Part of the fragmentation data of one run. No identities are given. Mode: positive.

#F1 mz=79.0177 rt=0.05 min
* moz=74.1517 relInt=2
* moz=73.9240 relInt=2
* moz=72.9372 relInt=21
* moz=63.9981 relInt=3
* moz=63.4271 relInt=2
* moz=56.9651 relInt=100
* moz=55.9348 relInt=24
* moz=52.0545 relInt=2

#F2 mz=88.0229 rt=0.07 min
* moz=72.9372 relInt=100
* moz=70.9419 relInt=6
* moz=57.9351 relInt=9
* moz=56.9651 relInt=31
* moz=55.9347 relInt=91
* moz=53.9394 relInt=11

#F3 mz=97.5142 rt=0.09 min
* moz=90.9476 relInt=26
* moz=87.0037 relInt=3
* moz=72.9371 relInt=71
* moz=56.9425 relInt=15
* moz=55.9347 relInt=100

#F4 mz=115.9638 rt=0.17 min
* moz=115.9640 relInt=3
* moz=113.9633 relInt=1
* moz=110.9589 relInt=6
* moz=108.9582 relInt=3
* moz=93.0367 relInt=3
* moz=92.9482 relInt=30
* moz=91.9482 relInt=10
* moz=90.9476 relInt=22
* moz=74.9377 relInt=31
* moz=73.9376 relInt=23
* moz=72.9371 relInt=33
* moz=70.0731 relInt=1
* moz=70.0652 relInt=3
* moz=69.0699 relInt=2
* moz=57.9351 relInt=100
* moz=57.0701 relInt=3
* moz=56.9650 relInt=3
* moz=56.9426 relInt=2
* moz=56.9351 relInt=15
* moz=56.0579 relInt=2
* moz=55.9347 relInt=63
* moz=55.0546 relInt=2
* moz=53.0025 relInt=2

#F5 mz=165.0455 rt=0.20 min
* moz=142.9667 relInt=27
* moz=119.9510 relInt=7
* moz=118.9628 relInt=6
* moz=101.9406 relInt=5
* moz=73.9911 relInt=5
* moz=72.9371 relInt=8
* moz=67.9350 relInt=10
* moz=63.9427 relInt=5
* moz=59.9304 relInt=9
* moz=57.0702 relInt=40
* moz=56.9651 relInt=100
* moz=55.9347 relInt=33
* moz=53.0026 relInt=6
* moz=51.9402 relInt=20
* moz=50.0155 relInt=7

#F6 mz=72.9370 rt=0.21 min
* moz=72.9372 relInt=23
* moz=70.0305 relInt=3
* moz=60.9579 relInt=12
* moz=58.9981 relInt=3
* moz=57.0575 relInt=4
* moz=56.4254 relInt=2
* moz=55.9347 relInt=50
* moz=55.0545 relInt=100
* moz=53.0025 relInt=4
* moz=50.7539 relInt=2

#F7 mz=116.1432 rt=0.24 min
* moz=116.1434 relInt=10
* moz=110.9584 relInt=6
* moz=108.9585 relInt=2
* moz=92.9482 relInt=25
* moz=91.9484 relInt=5
* moz=90.9472 relInt=9
* moz=79.0157 relInt=1
* moz=74.9377 relInt=31
* moz=73.9375 relInt=6
* moz=72.9371 relInt=22
* moz=70.0652 relInt=2
* moz=57.9351 relInt=100
* moz=57.0702 relInt=1
* moz=56.9650 relInt=3
* moz=56.9426 relInt=2
* moz=56.9351 relInt=7
* moz=56.0579 relInt=1
* moz=55.9347 relInt=32
* moz=55.0545 relInt=2
* moz=53.9396 relInt=1
* moz=53.0025 relInt=5

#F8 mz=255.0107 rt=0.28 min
* moz=255.0110 relInt=5
* moz=251.0089 relInt=3
* moz=250.0055 relInt=33
* moz=249.9667 relInt=1
* moz=232.9993 relInt=2
* moz=232.0282 relInt=1
* moz=231.9948 relInt=35
* moz=231.9330 relInt=2
* moz=214.0896 relInt=1
* moz=213.9839 relInt=4
* moz=213.9225 relInt=8
* moz=203.9387 relInt=4
* moz=194.0114 relInt=1
* moz=167.9946 relInt=3
* moz=158.0267 relInt=1
* moz=140.9841 relInt=3
* moz=108.9582 relInt=4
* moz=95.0492 relInt=4
* moz=92.9859 relInt=2
* moz=92.0019 relInt=5
* moz=90.9476 relInt=6
* moz=74.9753 relInt=6
* moz=73.9913 relInt=6
* moz=72.9370 relInt=9
* moz=69.0700 relInt=1
* moz=67.9349 relInt=1
* moz=57.9351 relInt=20
* moz=57.0701 relInt=1
* moz=56.9651 relInt=100
* moz=56.9352 relInt=1
* moz=55.9347 relInt=45
* moz=55.0545 relInt=2
* moz=53.0390 relInt=2
* moz=51.9404 relInt=4
* moz=51.0232 relInt=8
* moz=50.0155 relInt=3

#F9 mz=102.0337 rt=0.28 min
* moz=97.0077 relInt=100
* moz=85.0282 relInt=8
* moz=84.9597 relInt=18
* moz=78.9970 relInt=4
* moz=71.9591 relInt=4
* moz=61.9280 relInt=19
* moz=59.9306 relInt=27
* moz=58.0654 relInt=5
* moz=56.9651 relInt=68
* moz=55.9347 relInt=6

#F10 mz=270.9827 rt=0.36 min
* moz=270.9831 relInt=30
* moz=252.9728 relInt=8
* moz=248.9011 relInt=8
* moz=247.9671 relInt=9
* moz=174.8376 relInt=5
* moz=131.9556 relInt=6
* moz=92.0145 relInt=5
* moz=90.9476 relInt=5
* moz=80.9321 relInt=5
* moz=79.0648 relInt=5
* moz=72.9373 relInt=9
* moz=56.9650 relInt=31
* moz=55.9347 relInt=100
* moz=54.9838 relInt=4
* moz=51.9404 relInt=6
* moz=51.0233 relInt=6

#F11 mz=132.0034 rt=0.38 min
* moz=125.9610 relInt=12
* moz=122.0193 relInt=6
* moz=113.9636 relInt=22
* moz=108.9582 relInt=17
* moz=107.9503 relInt=4
* moz=99.0033 relInt=5
* moz=97.0077 relInt=10
* moz=91.9228 relInt=1
* moz=90.9476 relInt=69
* moz=90.9031 relInt=11
* moz=88.0215 relInt=2
* moz=86.0961 relInt=1
* moz=84.9140 relInt=1
* moz=73.9378 relInt=2
* moz=72.9371 relInt=100
* moz=71.9294 relInt=16
* moz=62.9292 relInt=2
* moz=56.9352 relInt=2
* moz=55.9347 relInt=82

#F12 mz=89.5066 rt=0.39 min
* moz=73.9378 relInt=1
* moz=72.9371 relInt=66
* moz=71.9400 relInt=2
* moz=71.9293 relInt=2
* moz=65.9856 relInt=1
* moz=63.8971 relInt=1
* moz=57.9350 relInt=14
* moz=56.9651 relInt=28
* moz=56.9351 relInt=2
* moz=55.9347 relInt=100
* moz=53.9394 relInt=3

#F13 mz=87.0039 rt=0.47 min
* moz=72.9371 relInt=74
* moz=57.9351 relInt=5
* moz=56.9650 relInt=19
* moz=55.9347 relInt=100

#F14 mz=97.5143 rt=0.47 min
* moz=90.9477 relInt=25
* moz=72.9371 relInt=71
* moz=70.9418 relInt=3
* moz=56.9651 relInt=6
* moz=56.9425 relInt=18
* moz=55.9347 relInt=100

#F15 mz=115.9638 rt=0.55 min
* moz=110.9584 relInt=8
* moz=109.9589 relInt=3
* moz=108.9583 relInt=8
* moz=103.0060 relInt=2
* moz=97.0078 relInt=3
* moz=93.0367 relInt=3
* moz=92.9481 relInt=26
* moz=91.9481 relInt=16
* moz=90.9477 relInt=18
* moz=80.0575 relInt=3
* moz=74.9376 relInt=30
* moz=73.9375 relInt=21
* moz=72.9370 relInt=30
* moz=70.0651 relInt=10
* moz=63.9425 relInt=2
* moz=57.9351 relInt=100
* moz=57.0702 relInt=3
* moz=56.9651 relInt=5
* moz=56.9352 relInt=17
* moz=55.9347 relInt=68
* moz=55.0545 relInt=3
* moz=55.0183 relInt=2
* moz=53.9396 relInt=2
* moz=53.0026 relInt=9

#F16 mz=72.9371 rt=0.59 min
* moz=72.9373 relInt=13
* moz=65.6751 relInt=2
* moz=60.9579 relInt=18
* moz=60.7014 relInt=3
* moz=57.0574 relInt=3
* moz=55.9347 relInt=38
* moz=55.0545 relInt=100
* moz=53.0389 relInt=4

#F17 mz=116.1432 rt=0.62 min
* moz=116.1435 relInt=11
* moz=113.9634 relInt=2
* moz=110.9588 relInt=5
* moz=93.0364 relInt=2
* moz=92.9480 relInt=25
* moz=91.9480 relInt=3
* moz=90.9477 relInt=10
* moz=88.1239 relInt=2
* moz=74.9376 relInt=25
* moz=73.9374 relInt=3
* moz=73.0649 relInt=2
* moz=72.9370 relInt=20
* moz=70.0732 relInt=2
* moz=70.0652 relInt=4
* moz=63.9423 relInt=2
* moz=57.9351 relInt=100
* moz=57.0704 relInt=2
* moz=56.9651 relInt=8
* moz=56.9425 relInt=2
* moz=56.9352 relInt=3
* moz=55.9347 relInt=36
* moz=55.0545 relInt=3
* moz=53.0026 relInt=2

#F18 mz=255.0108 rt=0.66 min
* moz=250.0054 relInt=30
* moz=231.9946 relInt=28
* moz=137.0461 relInt=4
* moz=133.9162 relInt=5
* moz=73.9913 relInt=7
* moz=72.9372 relInt=4
* moz=57.9350 relInt=10
* moz=56.9651 relInt=100
* moz=55.9347 relInt=33
* moz=54.9150 relInt=3
* moz=51.0234 relInt=6

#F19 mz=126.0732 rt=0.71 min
* moz=120.9808 relInt=12
* moz=120.9588 relInt=1
* moz=102.9701 relInt=23
* moz=102.9482 relInt=7
* moz=93.0367 relInt=7
* moz=84.9596 relInt=64
* moz=71.9519 relInt=12
* moz=67.9349 relInt=12
* moz=57.9351 relInt=3
* moz=56.9651 relInt=100
* moz=55.9347 relInt=1
* moz=53.9394 relInt=2
* moz=51.9403 relInt=8

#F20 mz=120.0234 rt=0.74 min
* moz=120.0236 relInt=38
* moz=115.9699 relInt=5
* moz=114.9709 relInt=8
* moz=114.9517 relInt=4
* moz=97.0076 relInt=100
* moz=96.9410 relInt=8
* moz=95.0492 relInt=3
* moz=93.0698 relInt=3
* moz=91.0541 relInt=16
* moz=90.9477 relInt=3
* moz=78.9971 relInt=8
* moz=67.9351 relInt=2
* moz=65.0389 relInt=4
* moz=62.9462 relInt=3
* moz=61.9280 relInt=22
* moz=60.9309 relInt=2
* moz=59.9304 relInt=34
* moz=59.0729 relInt=3
* moz=59.0688 relInt=4
* moz=59.0526 relInt=2
* moz=58.0654 relInt=3
* moz=57.9351 relInt=2
* moz=56.9650 relInt=22
* moz=55.9347 relInt=5
* moz=53.9392 relInt=3
* moz=53.0389 relInt=2
* moz=53.0025 relInt=8
* moz=51.9403 relInt=3
* moz=51.0233 relInt=4
* moz=50.0155 relInt=5

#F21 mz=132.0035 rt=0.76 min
* moz=125.9609 relInt=8
* moz=122.0193 relInt=8
* moz=113.9636 relInt=18
* moz=109.0835 relInt=1
* moz=108.9582 relInt=14
* moz=108.9142 relInt=1
* moz=107.9504 relInt=5
* moz=99.0033 relInt=5
* moz=97.0076 relInt=13
* moz=90.9476 relInt=65
* moz=90.9031 relInt=8
* moz=88.0214 relInt=1
* moz=86.0963 relInt=1
* moz=73.9375 relInt=2
* moz=72.9982 relInt=1
* moz=72.9371 relInt=100
* moz=71.9292 relInt=14
* moz=62.9293 relInt=2
* moz=57.9350 relInt=1
* moz=55.9347 relInt=85

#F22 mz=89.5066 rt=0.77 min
* moz=76.9759 relInt=2
* moz=74.0325 relInt=2
* moz=72.9371 relInt=73
* moz=57.9351 relInt=10
* moz=56.9651 relInt=53
* moz=55.9347 relInt=100
* moz=53.9393 relInt=3

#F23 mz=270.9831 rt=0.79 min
* moz=270.9842 relInt=15
* moz=98.9055 relInt=6
* moz=84.9599 relInt=7
* moz=79.0310 relInt=5
* moz=77.0832 relInt=5
* moz=72.9373 relInt=9
* moz=56.9651 relInt=33
* moz=55.9347 relInt=100

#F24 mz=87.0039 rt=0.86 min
* moz=72.9371 relInt=84
* moz=59.8985 relInt=5
* moz=57.9351 relInt=9
* moz=56.9651 relInt=33
* moz=55.9347 relInt=100

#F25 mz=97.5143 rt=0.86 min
* moz=92.9589 relInt=5
* moz=90.9476 relInt=38
* moz=72.9371 relInt=86
* moz=70.9414 relInt=6
* moz=56.9652 relInt=10
* moz=56.9425 relInt=12
* moz=55.9347 relInt=100
* moz=53.9392 relInt=5

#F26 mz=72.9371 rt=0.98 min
* moz=72.9371 relInt=12
* moz=67.6648 relInt=3
* moz=60.9580 relInt=14
* moz=59.3434 relInt=3
* moz=55.9347 relInt=31
* moz=55.0545 relInt=100
* moz=53.7399 relInt=3
* moz=53.0025 relInt=4

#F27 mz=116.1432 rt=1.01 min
* moz=116.1434 relInt=18
* moz=113.9643 relInt=2
* moz=110.9586 relInt=3
* moz=92.9482 relInt=24
* moz=91.9484 relInt=2
* moz=91.1021 relInt=2
* moz=90.9475 relInt=10
* moz=74.9376 relInt=33
* moz=73.9374 relInt=3
* moz=72.9372 relInt=25
* moz=70.0651 relInt=5
* moz=57.9351 relInt=100
* moz=57.0702 relInt=3
* moz=56.9651 relInt=10
* moz=56.9352 relInt=4
* moz=55.9347 relInt=31
* moz=55.0547 relInt=2
* moz=53.0025 relInt=4

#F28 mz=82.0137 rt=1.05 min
* moz=77.0085 relInt=16
* moz=71.0292 relInt=7
* moz=58.9980 relInt=22
* moz=56.9651 relInt=100
* moz=51.9884 relInt=2

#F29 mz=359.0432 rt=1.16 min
* moz=359.0435 relInt=100
* moz=301.0368 relInt=3
* moz=269.0484 relInt=20
* moz=232.8968 relInt=12
* moz=204.0242 relInt=8
* moz=199.9904 relInt=9
* moz=168.8018 relInt=2
* moz=132.0035 relInt=5
* moz=112.8956 relInt=3
* moz=96.9218 relInt=48
* moz=91.9231 relInt=2
* moz=79.9771 relInt=2
* moz=62.9819 relInt=18
* moz=53.9080 relInt=2

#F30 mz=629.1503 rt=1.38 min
* moz=629.1506 relInt=13
* moz=617.8838 relInt=1
* moz=516.8985 relInt=1
* moz=403.9993 relInt=1
* moz=367.4482 relInt=1
* moz=338.0636 relInt=6
* moz=337.0615 relInt=100
* moz=337.0196 relInt=2
* moz=336.8562 relInt=1
* moz=315.0795 relInt=12
* moz=146.0186 relInt=1
* moz=132.0031 relInt=4
* moz=91.9224 relInt=1
* moz=72.0807 relInt=1
* moz=62.9820 relInt=5

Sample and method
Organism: Homo sapiens
Mass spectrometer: Q Exactive
Study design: Plasma from first-episode psychosis patients was profiled by untargeted LC-MS and a targeted kit to characterize antipsychotic medication effects and metabolic signatures. Each sample was injected in triplicate, with replicates run in separate batches.
Clinical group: first episode psychosis
Material: plasma
Data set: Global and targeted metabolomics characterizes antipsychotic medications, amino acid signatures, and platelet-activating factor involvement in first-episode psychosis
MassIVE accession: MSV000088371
